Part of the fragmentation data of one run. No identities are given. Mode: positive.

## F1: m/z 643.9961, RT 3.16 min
{"Mz": [85.0310, 157.0727, 165.0294, 175.1154, 227.9375, 228.9111, 241.0836, 247.9987, 248.9924, 253.0437, 264.0944, 278.9398, 297.1778, 325.1162, 332.1526, 347.1196, 409.2459, 422.0227, 424.2022, 483.0514, 496.2361, 503.0504, 506.5376, 518.2236, 521.0865, 526.3190, 586.6053, 600.9531, 602.0372, 602.6802, 605.4749, 622.0334, 627.2617, 641.0061, 642.2879, 642.3495],
 "intensity": [23, 21, 23, 20, 32, 24, 22, 28, 27, 31, 22, 26, 29, 22, 23, 25, 27, 21, 22, 23, 27, 21, 26, 22, 27, 22, 41, 23, 61, 28, 26, 26, 21, 100, 23, 28]}

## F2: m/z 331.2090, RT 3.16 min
{"Mz": [112.0860, 128.0682, 136.9486, 148.0843, 149.0609, 154.0608, 159.1077, 171.1330, 175.0031, 179.0250, 190.9542, 196.8992, 213.0544, 215.1385, 232.1243, 234.1008, 239.1743, 242.9238, 252.0143, 256.9138, 257.1169, 276.0453, 277.0432, 280.1444, 287.0357, 302.1640, 303.1443, 306.0586, 311.0741, 312.9050, 316.9895, 326.9849, 327.1849, 329.1503, 329.1900, 331.2094],
 "intensity": [2, 3, 2, 2, 13, 3, 2, 2, 3, 2, 2, 2, 2, 2, 2, 2, 2, 2, 2, 2, 3, 2, 2, 4, 2, 2, 2, 3, 2, 2, 2, 2, 2, 2, 8, 100]}

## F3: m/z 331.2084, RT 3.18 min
{"Mz": [84.9589, 129.1007, 131.1292, 149.0413, 149.0629, 154.0182, 159.0929, 162.9953, 165.1100, 179.0059, 189.0813, 205.9942, 209.0564, 216.1004, 247.2378, 248.0496, 252.0244, 263.0645, 272.0088, 272.1740, 273.9771, 276.1342, 276.9736, 284.9332, 293.0670, 294.2133, 295.9266, 297.0803, 298.1682, 298.9907, 303.0677, 321.1321, 329.1352, 329.1524, 329.1971, 331.2081],
 "intensity": [4, 4, 4, 3, 15, 4, 3, 3, 5, 3, 4, 3, 3, 3, 3, 5, 4, 4, 5, 4, 4, 4, 4, 3, 4, 4, 3, 3, 5, 3, 3, 3, 3, 4, 7, 100]}

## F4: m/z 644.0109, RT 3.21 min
{"Mz": [136.0747, 168.0027, 179.0536, 205.0071, 206.9278, 211.1430, 215.0754, 232.9504, 232.9790, 254.9207, 263.9702, 274.1032, 313.1976, 328.1464, 337.1509, 357.0100, 370.8408, 394.9330, 426.2790, 433.2635, 439.4016, 483.1782, 487.8369, 503.2793, 513.2976, 514.2158, 555.4911, 562.6244, 577.0204, 581.7581, 602.0401, 605.3004, 640.2767, 641.0029, 641.4896, 644.0099],
 "intensity": [4, 3, 5, 5, 4, 4, 4, 4, 3, 4, 4, 4, 3, 4, 6, 4, 3, 4, 4, 4, 4, 4, 4, 4, 3, 4, 3, 4, 5, 3, 6, 4, 5, 17, 4, 100]}

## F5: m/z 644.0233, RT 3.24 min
{"Mz": [155.0795, 171.9778, 173.0923, 195.0037, 208.0630, 266.9967, 270.1040, 286.9715, 315.1247, 352.1683, 362.0271, 371.1617, 388.8845, 393.9677, 395.1302, 400.9200, 428.1365, 442.4674, 447.4615, 457.0313, 467.1189, 475.7591, 497.7703, 500.1527, 509.8701, 517.8051, 552.4413, 595.6282, 602.0269, 609.3206, 624.3350, 639.1227, 640.3063, 640.9995, 641.3116, 641.5075],
 "intensity": [43, 46, 32, 27, 28, 24, 26, 27, 39, 29, 32, 32, 27, 37, 26, 26, 25, 34, 25, 32, 25, 32, 25, 33, 26, 32, 28, 28, 57, 46, 26, 25, 33, 100, 32, 54]}

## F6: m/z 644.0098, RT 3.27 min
{"Mz": [120.0822, 177.0107, 181.0662, 186.9472, 199.1095, 204.9661, 232.9833, 250.0188, 258.9407, 274.0305, 284.0786, 296.1553, 310.9588, 393.1631, 423.0706, 437.8640, 440.0564, 466.8766, 474.0291, 489.4779, 491.4883, 497.0931, 527.3397, 563.2246, 566.1990, 569.2747, 602.0122, 610.2650, 625.1979, 640.9496, 641.0008, 641.0626, 641.3782, 641.5140, 641.5720, 644.0092],
 "intensity": [3, 3, 3, 2, 3, 3, 3, 3, 3, 3, 3, 3, 4, 4, 3, 3, 3, 3, 3, 4, 3, 3, 3, 6, 3, 3, 5, 3, 3, 3, 11, 3, 3, 3, 4, 100]}

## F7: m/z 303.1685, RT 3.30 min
{"Mz": [80.0494, 105.0688, 113.0561, 115.0313, 122.0948, 123.0884, 124.0744, 134.0312, 136.9775, 138.0897, 144.1328, 151.0436, 165.1135, 178.0879, 180.1036, 183.0834, 188.1695, 190.0770, 195.0071, 195.0487, 198.9324, 200.0899, 207.1022, 214.0930, 225.0459, 228.1191, 240.1118, 241.0977, 248.0794, 255.1120, 256.0940, 256.2688, 257.0521, 267.1209, 285.0360, 303.1716],
 "intensity": [8, 5, 8, 6, 5, 6, 25, 7, 7, 9, 7, 8, 8, 6, 100, 11, 8, 6, 6, 10, 8, 7, 5, 6, 10, 6, 6, 6, 10, 14, 7, 7, 10, 5, 7, 16]}

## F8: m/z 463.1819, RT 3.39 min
{"Mz": [99.9864, 126.0244, 137.0634, 147.0963, 163.0011, 171.1218, 173.1361, 182.1060, 201.0226, 203.1046, 212.1293, 230.0488, 237.0618, 237.8996, 264.0532, 266.1989, 276.0838, 291.1609, 308.0131, 324.0637, 343.0815, 344.1714, 344.9673, 346.1929, 352.1776, 390.9738, 397.1733, 411.3754, 412.1608, 417.9981, 435.6600, 435.8318, 438.0948, 440.9397, 461.0862, 463.1829],
 "intensity": [8, 8, 6, 6, 8, 7, 8, 10, 8, 9, 10, 8, 8, 7, 7, 6, 9, 9, 10, 8, 7, 20, 10, 7, 7, 7, 10, 7, 11, 8, 8, 8, 6, 7, 8, 100]}

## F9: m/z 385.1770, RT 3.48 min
{"Mz": [85.0649, 86.0940, 117.0930, 122.1052, 139.0784, 141.0289, 171.0247, 189.0493, 204.0979, 204.9696, 216.0458, 216.1053, 239.1063, 252.1330, 300.1386, 308.1783, 309.0392, 311.0554, 316.1662, 317.1965, 318.0769, 319.9112, 333.9873, 338.9475, 351.0223, 351.0759, 352.1429, 354.7899, 355.2056, 355.6897, 357.2353, 370.0266, 372.1651, 383.1140, 383.1951, 385.1792],
 "intensity": [7, 6, 10, 6, 6, 7, 7, 8, 6, 6, 7, 7, 6, 6, 7, 10, 7, 6, 6, 7, 8, 6, 6, 7, 11, 8, 6, 8, 6, 9, 6, 6, 8, 6, 7, 100]}

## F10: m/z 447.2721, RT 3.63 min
{"Mz": [83.0221, 86.0970, 119.0727, 146.0595, 148.9934, 159.0929, 162.0286, 164.0699, 183.1047, 201.1717, 205.0127, 209.1302, 215.1889, 225.0371, 227.0812, 242.1023, 249.0736, 253.1812, 281.1291, 290.0779, 305.1729, 316.1531, 316.9834, 325.9649, 327.2628, 376.7822, 377.9929, 381.0035, 387.9981, 393.2021, 401.8399, 410.2571, 412.2834, 413.2941, 418.0135, 447.2733],
 "intensity": [8, 6, 8, 6, 8, 5, 8, 7, 6, 8, 8, 6, 8, 6, 5, 7, 6, 6, 7, 6, 13, 6, 7, 7, 7, 6, 7, 6, 8, 6, 7, 6, 7, 6, 7, 100]}

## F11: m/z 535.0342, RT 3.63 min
{"Mz": [75.0445, 123.1200, 159.1139, 161.1340, 188.0691, 190.9551, 199.9647, 205.1037, 260.9737, 273.1310, 278.9855, 293.9582, 294.9467, 300.9967, 301.9919, 302.9891, 319.9851, 324.1010, 325.0951, 345.1475, 348.9812, 365.9837, 382.8522, 390.3737, 414.0904, 428.1261, 447.2704, 456.2198, 476.5165, 483.2650, 491.0546, 497.2041, 508.5038, 520.2652, 533.0377, 535.0350],
 "intensity": [7, 8, 10, 7, 18, 11, 8, 9, 14, 8, 10, 15, 11, 7, 11, 76, 10, 9, 9, 8, 25, 8, 8, 9, 7, 9, 7, 9, 8, 8, 9, 7, 8, 7, 11, 100]}

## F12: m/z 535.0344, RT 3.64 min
{"Mz": [114.9163, 142.0743, 154.9383, 170.1249, 171.0745, 175.0464, 183.9564, 188.0755, 225.1205, 234.9573, 264.9568, 293.9601, 300.9873, 301.9820, 302.0397, 302.9871, 303.9921, 318.9661, 319.9921, 320.9875, 336.9971, 346.9834, 348.1077, 348.9752, 350.0184, 352.8628, 365.1418, 369.0703, 402.2415, 415.9840, 434.6578, 456.2480, 486.9906, 531.6216, 533.0615, 535.0312],
 "intensity": [9, 9, 12, 12, 14, 9, 32, 26, 9, 10, 10, 20, 10, 15, 11, 70, 11, 12, 12, 13, 10, 9, 9, 25, 12, 10, 10, 12, 9, 12, 10, 14, 10, 15, 13, 100]}

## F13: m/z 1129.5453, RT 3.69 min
{"Mz": [192.0578, 269.0623, 314.1258, 321.0774, 347.0868, 443.1280, 461.1281, 486.2670, 505.8628, 517.7238, 523.0829, 523.1326, 524.1445, 546.2901, 571.8956, 684.4886, 687.5708, 690.2132, 698.2916, 703.7391, 709.9305, 710.1447, 716.5001, 728.2484, 806.3524, 850.9772, 852.1761, 860.0969, 867.3504, 940.1996, 994.2474, 1003.0645, 1030.8130, 1084.1554, 1111.9567, 1129.5511],
 "intensity": [6, 10, 8, 6, 9, 7, 16, 9, 8, 6, 8, 55, 10, 7, 7, 12, 7, 8, 6, 7, 7, 9, 6, 9, 10, 7, 7, 9, 7, 9, 8, 7, 10, 8, 6, 100]}

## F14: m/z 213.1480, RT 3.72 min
{"Mz": [84.9601, 102.9713, 125.9889, 144.0004, 161.0552, 168.0034, 172.9518, 173.9229, 185.0206, 188.9412, 189.1160, 196.0599, 213.1447],
 "intensity": [10, 8, 11, 12, 8, 8, 7, 8, 7, 6, 9, 8, 100]}

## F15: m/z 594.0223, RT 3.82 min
{"Mz": [85.0826, 87.0464, 89.0613, 124.0821, 133.0882, 164.0680, 177.0941, 177.1134, 188.1042, 199.1241, 211.1227, 212.1285, 221.1488, 225.1433, 235.8019, 240.1367, 243.1564, 285.1475, 324.8356, 342.1488, 343.0963, 343.1642, 344.1707, 345.1746, 384.2437, 394.0592, 466.2390, 467.2427, 468.2423, 484.1748, 543.7172, 577.8143, 585.2172, 590.3065, 591.3222, 592.3235],
 "intensity": [3, 3, 11, 3, 7, 5, 3, 5, 5, 4, 3, 3, 4, 3, 4, 3, 6, 4, 3, 3, 4, 100, 31, 4, 3, 4, 5, 5, 3, 3, 3, 3, 3, 4, 39, 23]}

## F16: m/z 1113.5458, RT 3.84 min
{"Mz": [134.0554, 189.9953, 243.2074, 307.0436, 347.0948, 348.0958, 365.1086, 395.1495, 431.1171, 446.0676, 461.1357, 462.1339, 467.1514, 495.1322, 505.1318, 521.1537, 523.1273, 524.1312, 525.1327, 565.2568, 602.4928, 644.4515, 651.2623, 698.9694, 708.3233, 742.7402, 756.7249, 833.5338, 917.9019, 997.3349, 1043.7004, 1110.5415, 1111.0502, 1111.5431, 1111.6677, 1113.5553],
 "intensity": [2, 2, 2, 3, 6, 4, 3, 2, 3, 2, 6, 3, 2, 3, 2, 2, 38, 6, 3, 4, 2, 2, 3, 3, 3, 3, 2, 2, 3, 3, 2, 4, 6, 3, 4, 100]}

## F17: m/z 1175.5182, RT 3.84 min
{"Mz": [133.0480, 171.0043, 199.0322, 292.1914, 297.0293, 315.1901, 381.0728, 423.0812, 442.2781, 497.0941, 539.0880, 757.1534, 795.3353, 809.2169, 844.4133, 846.7186, 857.7491, 867.2424, 881.7402, 912.6115, 945.4987, 1005.6473, 1021.9083, 1056.7949, 1058.1206, 1129.5072, 1130.2250, 1130.5046, 1130.6022, 1131.5358, 1135.5088, 1136.5085, 1147.5244, 1148.4742, 1148.5415, 1175.5183],
 "intensity": [8, 10, 10, 9, 8, 10, 16, 18, 9, 12, 26, 11, 10, 10, 9, 10, 9, 9, 9, 9, 12, 10, 12, 11, 9, 100, 11, 29, 9, 14, 13, 14, 29, 9, 23, 19]}

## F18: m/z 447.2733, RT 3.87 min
{"Mz": [86.0973, 120.0796, 134.1014, 142.0640, 161.0453, 161.1302, 167.0224, 177.1100, 188.0698, 194.9828, 201.1280, 213.1639, 232.9504, 242.1078, 254.1355, 257.0281, 261.9476, 270.0592, 276.0634, 287.1924, 314.3446, 337.1940, 375.1055, 381.8238, 387.0795, 388.3565, 390.8316, 400.9742, 404.4983, 413.3065, 414.2350, 415.1539, 439.8439, 445.2715, 445.3220, 447.2727],
 "intensity": [8, 14, 7, 9, 12, 8, 7, 8, 8, 9, 8, 10, 10, 10, 8, 8, 10, 11, 8, 7, 7, 9, 9, 8, 7, 7, 8, 7, 10, 8, 8, 7, 7, 8, 9, 100]}

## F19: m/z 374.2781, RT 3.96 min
{"Mz": [95.0867, 105.0686, 109.1026, 131.0851, 135.1178, 145.1048, 147.1163, 157.0987, 159.1198, 161.1334, 173.1281, 175.1494, 177.1253, 185.1313, 198.1407, 200.1492, 201.1632, 207.1385, 213.1614, 214.1750, 227.1170, 227.1824, 239.1815, 241.1973, 245.1553, 247.1696, 256.2095, 261.1878, 295.2394, 313.2143, 337.2566, 338.2567, 355.2632, 356.2657, 357.2720, 374.2756],
 "intensity": [3, 2, 4, 9, 5, 4, 4, 3, 7, 3, 4, 4, 2, 4, 2, 4, 3, 4, 5, 2, 4, 3, 2, 2, 2, 5, 2, 4, 2, 5, 5, 2, 100, 29, 6, 13]}

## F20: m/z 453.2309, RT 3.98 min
{"Mz": [101.0597, 123.0786, 124.0786, 127.0706, 129.1070, 147.1209, 152.0639, 157.1032, 171.1453, 181.1257, 186.0629, 187.1520, 199.1473, 204.1073, 208.0546, 209.1468, 245.1514, 246.1518, 247.1707, 294.9167, 299.1979, 310.0257, 317.6683, 319.1313, 337.2540, 355.2160, 355.2659, 356.2652, 373.2596, 382.0125, 394.7583, 398.0305, 415.1531, 426.1348, 441.8203, 453.2256],
 "intensity": [6, 6, 6, 6, 6, 8, 7, 9, 6, 6, 6, 10, 13, 10, 7, 12, 15, 9, 18, 6, 7, 6, 6, 6, 10, 9, 100, 25, 8, 7, 6, 8, 7, 6, 6, 75]}

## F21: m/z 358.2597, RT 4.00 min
{"Mz": [85.0289, 93.0713, 101.0591, 109.1108, 110.0684, 129.0973, 130.0804, 133.0978, 137.1334, 147.0814, 153.1246, 154.0877, 155.1457, 157.1157, 161.1391, 163.1095, 164.1514, 175.1522, 201.1636, 215.1791, 219.1743, 221.1091, 229.1967, 240.0226, 241.1842, 247.1702, 255.1249, 299.9969, 320.9389, 325.3205, 338.1512, 340.2372, 341.2472, 343.1713, 356.2680, 358.2625],
 "intensity": [13, 10, 7, 11, 9, 9, 10, 8, 11, 9, 7, 8, 10, 12, 12, 7, 8, 14, 10, 9, 7, 7, 14, 8, 7, 9, 8, 8, 7, 7, 9, 11, 7, 8, 11, 100]}

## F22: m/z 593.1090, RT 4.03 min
{"Mz": [80.0535, 89.0610, 101.0650, 102.0710, 117.0933, 124.0815, 133.0856, 134.0892, 155.1004, 164.0769, 174.2200, 177.1137, 188.0995, 195.1097, 199.1233, 221.1350, 280.1784, 324.9926, 343.1671, 344.1690, 393.2059, 396.2365, 413.2434, 431.2444, 434.3047, 449.2243, 465.2211, 466.2463, 467.2352, 511.2021, 512.2130, 529.2095, 570.2344, 579.3070, 590.3048, 591.3183],
 "intensity": [6, 7, 5, 6, 7, 8, 14, 8, 11, 9, 5, 18, 13, 5, 7, 5, 5, 5, 100, 31, 7, 5, 6, 6, 6, 5, 7, 8, 9, 14, 5, 13, 5, 5, 9, 23]}

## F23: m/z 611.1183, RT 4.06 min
{"Mz": [87.0399, 89.0607, 102.0672, 117.0877, 124.0808, 133.0852, 146.0951, 155.0995, 177.1145, 180.1001, 185.7766, 187.0996, 199.1278, 210.1187, 219.1235, 233.7857, 236.1282, 236.1517, 287.1666, 309.1969, 319.1539, 319.1801, 320.1711, 357.4109, 399.3205, 410.6524, 454.9110, 468.2078, 475.8215, 494.7777, 548.8041, 571.2543, 572.2472, 586.3333, 589.2905, 609.3491],
 "intensity": [16, 78, 49, 19, 23, 79, 20, 34, 100, 30, 13, 12, 23, 27, 15, 18, 13, 14, 12, 15, 22, 14, 17, 13, 14, 15, 12, 12, 12, 16, 13, 13, 13, 15, 34, 23]}

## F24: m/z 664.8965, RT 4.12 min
{"Mz": [80.0567, 89.0599, 102.0677, 117.0877, 124.0800, 131.0696, 133.0836, 146.0910, 155.0970, 161.0667, 166.0891, 168.1066, 175.0980, 177.0556, 177.1122, 188.1030, 190.1211, 196.0835, 199.1246, 204.1306, 212.1352, 219.1230, 221.1388, 234.7911, 243.1511, 269.1402, 270.9837, 329.8574, 353.2117, 364.9941, 431.8946, 563.7248, 593.6801, 622.0277, 625.5008, 662.2509],
 "intensity": [12, 100, 17, 9, 24, 8, 43, 9, 8, 8, 10, 20, 12, 9, 41, 10, 15, 6, 16, 6, 15, 17, 14, 7, 20, 7, 7, 9, 10, 7, 7, 6, 7, 21, 9, 7]}

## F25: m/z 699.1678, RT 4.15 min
{"Mz": [80.0550, 87.0452, 89.0599, 102.0725, 115.0740, 117.0901, 124.0824, 133.0858, 146.0895, 155.0491, 155.0970, 164.1098, 166.0935, 168.1089, 177.0032, 177.1100, 199.1231, 221.1346, 232.1272, 233.7900, 243.1434, 250.8196, 257.8187, 265.1649, 277.1589, 283.1776, 287.1719, 301.8408, 314.1472, 314.6799, 338.8792, 379.4077, 471.2693, 644.0186, 696.5813, 697.6467],
 "intensity": [31, 20, 63, 14, 8, 10, 30, 100, 12, 9, 9, 12, 8, 15, 8, 61, 21, 27, 11, 8, 18, 19, 12, 27, 8, 8, 12, 8, 8, 8, 8, 8, 7, 16, 11, 15]}

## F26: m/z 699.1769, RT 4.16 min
{"Mz": [80.0549, 87.0426, 89.0606, 102.0680, 111.0732, 124.0828, 133.0873, 134.0876, 146.0930, 166.0897, 168.1062, 177.1095, 178.0954, 190.1228, 199.1273, 221.1368, 232.1297, 232.8216, 243.1541, 247.9150, 254.1426, 265.1647, 287.1830, 300.6839, 310.2054, 381.1813, 442.7049, 476.2984, 571.9709, 581.5278, 611.0771, 622.7256, 644.0099, 667.0004, 680.2895, 693.3885],
 "intensity": [19, 21, 63, 19, 11, 38, 100, 9, 8, 14, 27, 52, 14, 16, 26, 34, 16, 9, 15, 20, 9, 8, 9, 8, 11, 8, 10, 11, 12, 10, 8, 8, 19, 9, 9, 9]}

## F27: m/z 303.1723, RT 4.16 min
{"Mz": [124.0753, 131.9735, 144.0822, 149.0834, 165.0238, 166.0874, 168.0797, 170.0895, 173.9574, 182.0897, 183.0589, 184.1051, 186.1283, 202.1230, 202.1755, 215.1180, 224.9766, 226.1811, 228.1237, 231.1473, 241.0253, 243.1454, 245.1491, 247.0759, 250.1312, 252.9454, 255.1482, 260.1030, 262.9530, 263.0538, 274.1265, 278.0553, 292.7245, 299.7483, 301.1334, 303.1685],
 "intensity": [6, 6, 8, 7, 12, 24, 11, 6, 5, 6, 9, 10, 7, 6, 7, 11, 8, 8, 7, 7, 8, 39, 6, 7, 7, 8, 7, 6, 7, 11, 6, 7, 7, 9, 8, 100]}

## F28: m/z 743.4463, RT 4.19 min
{"Mz": [87.0448, 89.0609, 102.0603, 107.0684, 117.0934, 124.0826, 131.0634, 133.0858, 146.0948, 155.0982, 161.1169, 164.1011, 168.0974, 173.1108, 175.0958, 177.1121, 178.1138, 190.1202, 199.1260, 212.1338, 221.1388, 241.8161, 243.1521, 254.1436, 256.1606, 265.1650, 283.1815, 287.1801, 320.1781, 375.2173, 622.0249, 719.3070, 724.5020, 740.3984, 740.9429, 741.4172],
 "intensity": [29, 44, 9, 7, 8, 20, 11, 100, 19, 17, 10, 10, 7, 9, 17, 54, 10, 7, 17, 21, 27, 8, 24, 13, 7, 19, 9, 7, 7, 8, 7, 7, 7, 7, 14, 12]}

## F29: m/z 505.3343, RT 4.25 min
{"Mz": [89.0610, 102.0691, 103.0674, 109.1004, 127.0377, 129.0862, 133.0907, 152.0655, 161.0647, 167.0296, 168.0872, 174.0775, 177.1125, 189.0424, 195.0192, 221.1287, 237.0095, 240.1363, 251.0788, 253.1539, 269.1114, 277.0948, 294.0625, 313.8199, 329.2056, 330.2214, 391.0885, 398.6584, 405.1760, 428.1333, 433.8147, 502.9198, 503.2150, 505.3362],
 "intensity": [4, 2, 2, 2, 2, 2, 2, 3, 3, 2, 2, 2, 2, 2, 2, 2, 2, 2, 4, 2, 2, 3, 2, 2, 2, 2, 2, 2, 2, 2, 2, 2, 2, 100]}

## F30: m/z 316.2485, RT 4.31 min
{"Mz": [85.0291, 106.0309, 115.0702, 134.9403, 149.0587, 150.0577, 155.1386, 157.0829, 160.0960, 197.0460, 203.1076, 223.0869, 229.1242, 232.1184, 249.0318, 251.0563, 251.9465, 253.1417, 257.1704, 258.1571, 258.1814, 268.2010, 271.9380, 274.9926, 276.8682, 284.7537, 285.9771, 294.1138, 299.1338, 316.2513],
 "intensity": [56, 6, 4, 6, 42, 7, 13, 7, 5, 7, 4, 7, 6, 5, 6, 5, 7, 8, 12, 6, 9, 4, 6, 7, 8, 8, 4, 5, 6, 100]}

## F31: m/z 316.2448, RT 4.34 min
{"Mz": [84.8675, 85.0266, 95.0885, 105.0147, 105.0341, 140.1046, 149.0131, 149.0410, 149.0602, 155.1463, 157.0945, 178.0638, 183.1029, 197.0213, 200.1326, 226.1095, 233.0658, 257.1789, 264.9084, 265.9115, 281.1986, 295.1846, 297.1758, 298.1660, 316.2452],
 "intensity": [4, 27, 7, 5, 4, 7, 5, 10, 39, 5, 4, 4, 5, 10, 4, 4, 5, 12, 4, 9, 7, 4, 5, 5, 100]}

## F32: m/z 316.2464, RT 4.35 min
{"Mz": [85.0273, 105.0291, 111.1160, 148.0066, 149.0575, 150.0623, 179.0267, 190.9804, 195.9605, 211.1464, 223.0887, 230.9467, 249.0209, 255.2000, 257.1749, 258.1749, 266.0235, 270.0959, 270.1241, 270.2681, 281.1628, 295.9371, 296.0873, 309.9512, 311.1023, 313.1031, 316.2469],
 "intensity": [27, 5, 4, 6, 51, 4, 3, 3, 3, 4, 3, 5, 5, 4, 10, 5, 4, 5, 9, 3, 3, 5, 8, 6, 4, 4, 100]}

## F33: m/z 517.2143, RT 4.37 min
{"Mz": [80.0547, 89.0571, 102.0668, 120.0525, 121.9790, 124.0757, 133.0815, 142.0610, 142.9366, 143.0652, 144.0724, 144.9339, 160.9509, 166.0842, 175.0858, 177.1097, 213.1329, 214.1068, 218.0941, 221.1132, 232.1228, 235.1469, 241.0619, 245.2917, 251.0737, 254.1401, 268.1346, 271.1255, 277.0865, 279.8151, 323.8458, 340.6667, 425.2287, 437.2341, 514.7904, 517.2149],
 "intensity": [49, 15, 30, 9, 10, 21, 61, 10, 100, 16, 14, 13, 20, 10, 13, 20, 15, 10, 11, 21, 11, 12, 10, 12, 11, 15, 11, 12, 11, 21, 10, 9, 10, 18, 10, 71]}

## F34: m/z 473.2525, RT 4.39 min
{"Mz": [89.0612, 102.0678, 115.0734, 124.0773, 133.0974, 137.0642, 147.1183, 149.0869, 149.1317, 163.1441, 172.1006, 175.1452, 187.1446, 193.1281, 207.1356, 209.1428, 211.1388, 215.0983, 215.1785, 217.1943, 232.1309, 235.1771, 237.1160, 261.1827, 275.1991, 276.1993, 288.9542, 339.2626, 357.2278, 357.2745, 358.2798, 359.2752, 375.2828, 376.2903, 430.3820, 445.2048],
 "intensity": [3, 5, 3, 3, 4, 4, 4, 3, 4, 5, 3, 4, 4, 3, 5, 3, 3, 3, 4, 5, 3, 4, 3, 4, 8, 3, 3, 3, 6, 100, 24, 6, 13, 4, 3, 3]}

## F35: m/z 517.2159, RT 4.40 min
{"Mz": [80.0539, 87.0457, 89.0587, 102.0665, 111.0700, 117.0897, 124.0808, 133.0844, 142.9379, 143.0599, 144.0733, 144.9342, 146.0918, 155.0970, 159.1200, 160.9492, 175.0982, 177.1103, 181.0781, 182.0948, 199.1245, 210.1175, 211.1036, 219.1128, 221.1391, 225.0164, 237.9216, 240.1073, 247.1269, 269.1396, 276.1592, 320.1805, 357.2737, 365.1546, 425.2249, 517.2197],
 "intensity": [25, 8, 13, 17, 7, 5, 27, 40, 100, 4, 6, 6, 8, 10, 5, 5, 5, 25, 9, 5, 8, 6, 6, 6, 4, 5, 6, 5, 4, 7, 4, 8, 6, 7, 5, 41]}

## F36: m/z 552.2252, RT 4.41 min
{"Mz": [80.0536, 89.0584, 102.0673, 124.0782, 133.0851, 134.0882, 144.0777, 146.0929, 155.0997, 163.1483, 166.0858, 168.1073, 177.1108, 188.1020, 190.1166, 232.1269, 237.1197, 251.0921, 265.1619, 301.1443, 395.2254, 396.2236, 413.2338, 414.2349, 431.2429, 432.2390, 493.1890, 494.1890, 495.2015, 511.2038, 512.2010, 529.2114, 530.2109, 531.2031, 532.2094, 547.2145],
 "intensity": [10, 11, 11, 11, 22, 4, 3, 5, 6, 3, 3, 5, 12, 3, 3, 3, 3, 4, 3, 3, 15, 3, 31, 5, 13, 3, 24, 5, 3, 14, 10, 100, 31, 7, 3, 4]}

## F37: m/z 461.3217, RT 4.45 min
{"Mz": [95.0769, 111.1148, 149.1348, 157.0990, 161.1310, 171.0780, 199.1472, 242.1096, 242.3044, 250.9070, 255.1228, 256.2151, 270.1128, 288.1301, 299.0411, 303.9362, 322.0542, 324.1390, 327.2364, 328.1576, 348.7104, 367.3038, 386.3245, 390.0838, 409.2660, 421.5036, 435.2417, 437.2345, 438.5093, 440.1301, 441.1650, 458.8128, 459.2774, 459.3273, 461.3202],
 "intensity": [4, 3, 3, 2, 3, 2, 3, 4, 3, 2, 2, 3, 3, 3, 3, 2, 2, 3, 2, 3, 3, 2, 2, 3, 4, 2, 3, 2, 3, 2, 2, 6, 3, 6, 100]}

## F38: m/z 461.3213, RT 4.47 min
{"Mz": [86.1010, 95.0856, 116.9614, 120.0782, 131.0856, 145.1028, 147.1777, 165.0759, 166.0859, 173.0461, 174.0731, 192.0930, 213.1622, 229.1496, 239.1615, 262.9775, 301.1531, 312.9495, 317.1567, 322.2379, 339.2260, 343.1827, 357.1942, 367.1826, 367.9674, 375.0192, 375.0540, 389.0757, 406.4490, 409.9861, 414.8244, 419.9957, 432.5077, 437.2351, 439.9543, 461.3163],
 "intensity": [9, 5, 5, 6, 5, 7, 7, 8, 8, 5, 9, 9, 6, 6, 8, 7, 6, 6, 6, 5, 6, 7, 5, 5, 10, 5, 6, 10, 7, 9, 6, 6, 7, 7, 5, 100]}

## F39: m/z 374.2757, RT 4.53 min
{"Mz": [119.0848, 133.1001, 145.1001, 147.1160, 157.0999, 159.1158, 161.1312, 171.1153, 173.1324, 185.1323, 199.1469, 209.1316, 211.1471, 213.1636, 225.1596, 227.1423, 227.1793, 239.1783, 240.1819, 245.1540, 247.1682, 254.2019, 255.2077, 273.1845, 319.2416, 337.2503, 355.2616, 356.2647, 357.2672, 374.2733],
 "intensity": [3, 2, 6, 3, 3, 5, 2, 4, 2, 4, 5, 2, 2, 6, 2, 3, 5, 10, 2, 7, 3, 7, 3, 4, 3, 6, 100, 27, 4, 8]}

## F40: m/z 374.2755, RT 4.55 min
{"Mz": [119.0853, 133.1010, 145.1005, 147.1164, 157.1005, 159.1168, 161.1313, 171.1169, 173.1310, 185.1323, 197.1311, 199.1465, 211.1486, 213.1638, 227.1782, 239.1787, 245.1526, 254.2020, 255.2080, 273.1835, 319.2419, 337.2513, 355.2618, 356.2652, 357.2684, 374.2756],
 "intensity": [3, 2, 4, 4, 2, 5, 2, 3, 3, 4, 2, 4, 2, 6, 4, 9, 7, 5, 3, 4, 3, 6, 100, 27, 4, 8]}

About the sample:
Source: Homo sapiens
Mass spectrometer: impact
Preparation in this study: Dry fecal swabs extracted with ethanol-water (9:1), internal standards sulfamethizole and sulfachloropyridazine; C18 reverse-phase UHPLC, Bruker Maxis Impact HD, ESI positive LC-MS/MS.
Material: feces
Time: day 6
Extract: ethanol-water (9:1)
Clinical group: healthy
Method: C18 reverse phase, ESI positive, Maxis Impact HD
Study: Malawi Legume Study
Accession: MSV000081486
